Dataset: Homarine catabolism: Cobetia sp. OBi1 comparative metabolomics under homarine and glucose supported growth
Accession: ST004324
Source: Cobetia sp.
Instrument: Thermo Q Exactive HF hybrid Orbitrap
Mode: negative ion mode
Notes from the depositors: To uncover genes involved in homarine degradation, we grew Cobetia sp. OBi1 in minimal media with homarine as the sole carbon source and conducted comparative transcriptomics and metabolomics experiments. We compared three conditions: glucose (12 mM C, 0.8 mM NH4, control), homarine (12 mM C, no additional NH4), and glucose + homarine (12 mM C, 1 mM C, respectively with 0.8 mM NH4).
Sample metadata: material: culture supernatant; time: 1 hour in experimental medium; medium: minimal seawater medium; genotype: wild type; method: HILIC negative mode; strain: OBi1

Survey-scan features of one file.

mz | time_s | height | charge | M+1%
92.024 | 205 | 5.6e5 | - | -
65.013 | 205 | 5.4e5 | - | -
122.024 | 206 | 1.0e6 | - | -
61.987 | 206 | 4.2e6 | - | -
80.964 | 207 | 1.3e6 | - | -
96.976 | 210 | 5.9e5 | - | -
80.964 | 213 | 1.0e6 | - | -
311.170 | 213 | 6.5e5 | - | -
95.979 | 216 | 9.5e5 | - | -
115.026 | 218 | 6.6e5 | - | -
83.024 | 219 | 1.9e6 | - | -
107.035 | 219 | 1.7e6 | - | -
91.029 | 219 | 1.1e6 | - | -
132.056 | 219 | 7.8e5 | - | -
145.051 | 219 | 7.6e5 | - | -
120.056 | 219 | 5.3e5 | - | -
136.051 | 219 | 5.0e5 | - | -
106.040 | 222 | 1.0e7 | 1 | 5
109.040 | 222 | 1.7e6 | - | -
82.040 | 222 | 1.1e6 | - | -
65.013 | 222 | 9.1e5 | - | -
92.024 | 222 | 8.8e5 | - | -
163.062 | 222 | 5.9e5 | - | -
68.013 | 222 | 5.8e5 | - | -
121.051 | 222 | 5.7e5 | - | -
133.051 | 222 | 4.8e5 | - | -
111.055 | 222 | 4.8e5 | - | -
148.051 | 222 | 4.6e5 | - | -
96.976 | 223 | 6.7e5 | - | -
190.002 | 225 | 5.4e5 | - | -
106.040 | 227 | 5.4e6 | 1 | 5
76.969 | 227 | 2.4e6 | - | -
107.035 | 227 | 1.2e6 | - | -
132.056 | 227 | 7.4e5 | - | -
120.056 | 227 | 4.8e5 | - | -
115.026 | 229 | 4.7e6 | 1 | 4
114.019 | 229 | 2.7e6 | - | -
95.979 | 229 | 1.0e6 | - | -
96.976 | 229 | 7.3e5 | - | -
116.928 | 233 | 5.3e5 | - | -
96.976 | 235 | 7.3e5 | - | -
283.265 | 241 | 1.9e6 | - | -
235.954 | 241 | 5.8e5 | - | -
106.040 | 251 | 9.6e6 | 1 | 6
132.056 | 251 | 1.0e6 | - | -
91.029 | 251 | 7.5e5 | - | -
120.056 | 251 | 7.4e5 | - | -
105.045 | 251 | 5.4e5 | - | -
83.024 | 253 | 1.4e6 | - | -
76.969 | 255 | 2.1e6 | - | -
179.087 | 257 | 1.0e6 | - | -
284.268 | 260 | 4.7e5 | - | -
107.035 | 262 | 1.0e6 | - | -
106.040 | 263 | 4.2e6 | - | -
61.862 | 263 | 7.1e5 | - | -
161.913 | 270 | 5.6e5 | - | -
322.070 | 275 | 6.9e5 | - | -
209.949 | 276 | 6.6e5 | - | -
61.978 | 278 | 1.5e6 | - | -
106.040 | 282 | 7.1e6 | 1 | 5
107.035 | 282 | 1.6e6 | - | -
61.862 | 282 | 7.3e5 | - | -
124.983 | 285 | 7.9e5 | - | -
61.861 | 286 | 1.0e6 | - | -
146.965 | 288 | 2.3e6 | - | -
94.029 | 288 | 2.2e6 | - | -
62.984 | 291 | 5.1e6 | - | -
227.997 | 291 | 8.9e5 | - | -
61.978 | 292 | 1.9e6 | - | -
227.574 | 293 | 4.8e5 | - | -
61.951 | 293 | 4.8e5 | - | -
61.997 | 293 | 1.6e6 | - | -
63.991 | 294 | 1.1e7 | - | -
106.040 | 294 | 7.3e6 | - | -
107.035 | 294 | 1.9e6 | - | -
157.051 | 294 | 5.0e5 | - | -
61.942 | 294 | 4.6e5 | - | -
273.077 | 296 | 6.5e5 | - | -
61.987 | 297 | 1.1e9 | - | -
61.862 | 300 | 1.4e6 | - | -
62.113 | 300 | 1.4e6 | - | -
61.996 | 301 | 2.0e6 | - | -
62.991 | 301 | 1.7e6 | - | -
106.040 | 302 | 6.8e6 | - | -
61.961 | 302 | 5.7e5 | - | -
62.013 | 302 | 4.8e5 | - | -
190.002 | 303 | 1.2e6 | - | -
179.087 | 308 | 2.0e6 | - | -
200.002 | 309 | 6.7e5 | - | -
75.008 | 310 | 4.9e5 | - | -
61.997 | 311 | 5.3e5 | - | -
161.035 | 312 | 6.1e5 | - | -
89.023 | 314 | 2.1e6 | - | -
106.040 | 318 | 7.4e6 | 1 | 5
83.024 | 318 | 1.3e6 | - | -
107.035 | 318 | 1.1e6 | - | -
109.040 | 318 | 1.1e6 | - | -
91.029 | 318 | 8.3e5 | - | -
132.056 | 318 | 6.8e5 | - | -
82.040 | 318 | 6.8e5 | - | -
